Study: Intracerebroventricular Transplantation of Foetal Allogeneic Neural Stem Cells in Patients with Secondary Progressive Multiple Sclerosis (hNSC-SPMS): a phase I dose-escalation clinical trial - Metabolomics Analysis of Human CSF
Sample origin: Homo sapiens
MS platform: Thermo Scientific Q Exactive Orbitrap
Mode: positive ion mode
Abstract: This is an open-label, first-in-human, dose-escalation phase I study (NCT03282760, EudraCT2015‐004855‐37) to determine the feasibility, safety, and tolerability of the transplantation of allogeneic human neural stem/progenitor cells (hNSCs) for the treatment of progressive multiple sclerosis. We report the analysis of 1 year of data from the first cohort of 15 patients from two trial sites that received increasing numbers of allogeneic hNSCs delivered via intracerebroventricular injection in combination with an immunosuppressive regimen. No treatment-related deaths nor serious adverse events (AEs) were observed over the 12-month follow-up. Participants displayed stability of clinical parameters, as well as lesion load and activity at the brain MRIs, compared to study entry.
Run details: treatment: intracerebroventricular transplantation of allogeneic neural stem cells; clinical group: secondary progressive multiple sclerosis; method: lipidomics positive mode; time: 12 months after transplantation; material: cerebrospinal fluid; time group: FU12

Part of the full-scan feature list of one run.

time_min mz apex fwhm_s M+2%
1.92 343.0892 4.0e5 9 -
1.92 267.0341 3.9e5 7 -
1.92 266.0691 3.7e5 13 -
1.92 213.0607 3.1e5 9 -
1.92 286.0993 3.1e5 9 -
1.92 212.0805 3.0e5 7 -
1.94 477.1458 2.3e6 5 26
1.94 540.1232 7.7e5 7 33
1.94 499.1277 3.9e5 5 -
1.96 704.1887 3.8e5 5 -
1.98 480.1566 4.0e7 10 25
1.98 505.1769 6.1e6 6 21
1.98 415.0361 2.9e6 5 19
1.98 507.0948 1.2e6 5 25
1.98 431.0676 1.0e6 6 15
1.98 523.1877 1.0e6 4 25
1.98 484.1511 8.7e5 10 -
1.98 359.0283 8.3e5 10 -
1.98 489.1453 7.9e5 10 21
1.98 545.1201 7.7e5 5 36
1.98 447.0995 7.3e5 5 18
1.98 341.0166 6.1e5 11 -
1.98 547.2242 5.7e5 4 26
1.98 486.1445 5.2e5 4 -
1.98 433.1375 4.6e5 6 20
1.98 487.1666 4.1e5 4 -
1.98 475.0939 3.7e5 5 17
1.98 391.0901 3.6e5 6 -
1.98 605.1777 2.8e5 4 -
2.00 403.1269 1.6e6 6 15
2.00 237.0789 1.5e6 11 -
2.00 425.1093 4.3e5 6 -
2.00 449.0794 3.7e5 12 25
2.00 420.1529 3.6e5 7 -
2.02 690.1399 7.1e5 5 -
2.02 691.1407 5.3e5 5 -
2.02 692.1390 3.8e5 5 -
2.06 628.1937 1.1e8 5 43
2.06 669.2200 1.3e7 5 40
2.06 633.1489 4.8e6 5 41
2.06 611.1674 4.2e6 5 41
2.06 593.1570 2.9e6 5 34
2.06 649.1228 1.7e6 5 38
2.06 656.2249 1.0e6 5 36
2.06 642.2088 3.8e5 5 -
2.08 558.1350 1.2e6 5 -
2.12 695.3568 5.4e5 5 34
2.14 654.3305 1.8e6 6 -
2.14 637.3038 1.6e6 5 -
2.14 614.1424 9.8e5 6 -
2.14 615.1424 6.4e5 7 23
2.16 371.1006 2.6e8 6 18
2.16 554.1752 2.1e8 6 35
2.16 537.1488 4.5e7 6 31
2.16 355.0692 3.8e7 6 16
2.16 519.1382 2.2e7 6 30
2.16 595.2014 1.5e7 9 33
2.16 559.1306 1.3e7 9 33
2.16 568.1906 9.4e6 5 30
2.16 415.1267 5.9e6 12 14
2.16 315.0925 4.6e6 7 -
2.16 575.1043 3.5e6 7 43
2.16 375.0929 2.9e6 6 -
2.16 503.1069 2.7e6 6 26
2.16 582.2063 2.6e6 10 32
2.16 316.0919 8.8e5 6 8
2.16 147.0656 5.7e5 9 -
2.16 317.0888 5.5e5 6 -
2.16 341.0526 4.3e5 9 16
2.16 581.1142 3.9e5 11 30
2.16 371.3022 3.2e5 9 -
2.18 579.1021 3.5e5 9 -
2.20 353.2660 1.1e6 6 -
2.20 618.1007 7.5e5 6 35
2.20 635.1267 7.1e5 6 47
2.20 313.2730 5.1e5 12 -
2.20 583.1538 4.4e5 6 -
2.20 371.3151 3.5e5 6 -
2.20 331.2833 3.0e5 6 -
2.25 702.2122 1.7e7 5 46
2.25 743.2387 4.4e6 5 -
2.27 373.0805 3.5e5 10 -
2.29 446.1200 1.1e7 9 -
2.29 494.1723 8.4e6 6 23
2.29 477.1460 3.4e6 6 24
2.29 338.3413 2.2e6 7 -
2.29 237.0789 1.9e6 6 -
2.29 523.0969 1.4e6 11 27
2.29 540.1235 1.2e6 7 27
2.29 499.1278 8.5e5 6 23
2.29 449.1151 5.1e5 7 -
2.29 505.0861 4.0e5 19 -
2.29 535.1992 3.7e5 5 -
2.29 228.1956 3.0e5 10 -
2.31 688.1595 2.9e5 6 -
2.33 480.1566 3.2e7 6 25
2.33 463.1299 3.2e7 7 25
2.33 505.1769 8.5e6 6 23
2.33 429.0882 6.1e6 11 22
2.33 485.1120 5.8e6 6 24
2.33 415.0361 3.0e6 6 19
2.33 523.1876 1.7e6 6 22
2.33 507.0943 1.3e6 6 25
2.33 489.1456 9.8e5 10 22
2.33 359.0281 9.2e5 10 13
2.33 501.0858 9.1e5 6 29
2.33 547.2238 7.8e5 6 26
2.33 447.0992 7.6e5 7 22
2.33 433.1374 6.7e5 7 18
2.33 484.1508 6.7e5 7 -
2.33 467.1238 6.2e5 7 -
2.33 545.1199 6.0e5 6 43
2.33 486.1456 5.5e5 6 23
2.33 475.0939 5.4e5 6 21
2.33 391.0903 4.3e5 6 17
2.33 605.1775 3.9e5 7 37
2.33 487.1666 3.8e5 7 21
2.33 326.9644 3.0e5 6 -
2.35 642.2090 1.9e6 6 34
2.35 690.1392 1.3e6 12 42
2.37 628.1938 1.3e8 6 44
2.37 633.1490 8.7e6 6 39
2.37 611.1674 5.2e6 6 38
2.37 593.1569 3.5e6 6 40
2.37 655.1312 5.8e5 5 38
2.37 577.1252 4.3e5 6 -
2.39 669.2199 1.5e7 7 43
2.39 649.1229 1.3e6 7 52
2.39 656.2250 1.1e6 7 43
2.41 776.2309 1.6e6 5 -
2.41 817.2568 6.7e5 5 -
2.41 284.2944 6.4e5 13 -
2.49 568.1912 1.3e7 6 34
2.49 609.2178 1.9e6 5 31
2.49 614.1425 1.4e6 8 37
2.49 573.1465 4.6e5 5 31
2.49 551.1649 2.9e5 5 30
2.52 630.1734 6.7e6 6 42
2.52 635.1284 1.3e6 6 39
2.52 595.1362 1.3e6 6 35
2.52 523.0971 9.6e5 6 -
2.52 671.1993 6.1e5 5 42
2.52 583.1543 5.6e5 6 30
2.52 655.1937 4.0e5 8 42
2.52 613.1457 3.3e5 6 -
2.54 391.2838 7.9e6 10 3
2.54 413.2658 1.9e6 10 4
2.54 149.0232 1.6e6 10 -
2.54 279.1589 1.1e6 10 -
2.54 209.0808 8.6e5 10 -
2.54 191.0702 7.9e5 10 -
2.54 449.3371 7.1e5 14 8
2.54 478.3889 4.5e5 10 -
2.54 167.0338 4.3e5 10 -
2.56 702.2127 2.3e7 6 50
2.56 743.2390 7.6e6 8 50
2.56 707.1678 8.5e5 6 47
2.56 690.1391 8.1e5 6 46
2.56 371.3154 5.4e5 9 -
2.56 667.1758 4.3e5 6 45
2.56 723.1420 3.0e5 8 54
2.64 688.1604 2.9e5 8 -
2.67 338.3415 2.8e6 9 3
2.67 642.2098 2.3e6 5 38
2.67 683.2363 7.8e5 5 38
2.69 776.2315 1.9e6 7 56
2.69 817.2579 1.6e6 7 60
2.77 762.1796 3.5e5 13 56
3.03 244.1392 1.0e6 173 14
3.03 200.0595 6.2e5 69 -
3.06 203.1128 1.5e6 44 14
3.06 260.1170 3.5e5 60 -
3.06 345.1246 3.3e5 35 -
3.08 263.1703 8.9e5 47 -
3.19 663.4536 3.0e5 9 11
3.25 219.0905 4.0e5 48 8
3.62 399.1777 3.6e5 102 -
3.73 284.2947 6.7e5 86 -
3.84 376.2117 2.0e6 86 -
3.95 419.2427 3.5e5 86 -
4.12 209.1172 1.5e6 90 -
4.12 256.2634 1.1e6 87 -
4.12 377.2151 4.7e5 86 -
4.12 377.1959 3.2e5 86 -
4.25 191.1066 4.3e5 93 -
4.38 359.2046 4.1e5 96 -
4.47 478.3164 5.3e5 94 -
4.47 155.1543 2.8e5 95 -
4.53 358.2012 1.7e6 99 -
4.53 197.2013 7.9e5 98 -
4.53 183.1857 5.7e5 93 -
4.56 484.2694 7.9e5 85 -
4.62 436.2693 9.0e5 86 -
4.64 466.2589 3.8e5 87 -
4.69 418.2586 6.4e5 95 -
4.71 394.2223 2.2e6 89 4
4.75 202.0925 3.7e5 48 -
4.77 203.1129 2.4e6 7 14
4.77 184.0820 1.7e6 7 14
4.77 263.1704 1.4e6 7 14
4.77 200.0595 1.2e6 5 -
4.77 244.1395 1.1e6 7 13
4.77 219.0905 1.1e6 5 6
4.77 132.1384 6.2e5 36 -
4.77 260.1171 5.8e5 5 -
4.77 345.1246 5.6e5 5 26
4.77 361.1021 4.1e5 5 -
4.77 279.1481 4.1e5 7 -
4.79 199.0014 1.1e6 7 38
4.79 139.9880 5.1e5 7 -
4.79 218.0324 4.5e5 5 -
4.79 199.9993 4.3e5 7 -
4.79 159.0190 3.5e5 5 -
4.79 219.0303 3.3e5 7 -
4.79 181.0146 2.9e5 7 -
